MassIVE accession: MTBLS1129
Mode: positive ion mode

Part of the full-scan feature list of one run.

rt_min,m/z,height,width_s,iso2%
3.23,219.896,3.1e3,22,-
3.23,154.004,3.1e3,90,-
3.23,450.705,2.9e3,2,-
3.24,689.899,2.6e3,2,-
3.24,642.637,3.4e3,2,-
3.24,285.124,2.7e3,2,-
3.25,482.232,5.4e3,2,-
3.25,481.980,5.3e3,2,-
3.25,394.195,2.5e3,3,-
3.25,272.933,1.0e4,73,-
3.26,622.346,8.3e3,2,-
3.26,641.319,3.0e3,2,-
3.26,427.883,2.5e3,2,-
3.27,259.203,1.3e4,2,-
3.27,682.341,4.3e3,2,-
3.27,633.335,2.5e3,2,-
3.28,199.188,3.9e3,155,-
3.28,145.000,2.6e3,8,-
3.28,271.916,3.3e3,8,-
3.28,167.549,3.3e3,271,-
3.29,553.780,7.7e3,3,-
3.29,553.530,7.0e3,3,-
3.30,203.063,8.8e3,4,-
3.30,279.219,5.2e3,2,-
3.30,737.703,3.9e3,3,-
3.30,256.168,2.6e3,2,-
3.30,758.427,2.1e4,2,9
3.30,299.108,1.7e4,3,-
3.30,315.077,4.1e3,3,-
3.31,578.354,5.1e3,3,-
3.31,406.651,5.0e3,2,-
3.31,235.150,1.1e4,3,-
3.31,245.914,2.6e3,18,-
3.32,732.838,3.3e3,2,-
3.32,732.584,3.1e3,2,-
3.33,248.165,1.4e4,2,-
3.33,369.145,3.9e3,2,-
3.33,744.862,3.7e3,3,-
3.33,819.243,2.9e3,3,-
3.33,185.114,2.1e4,2,-
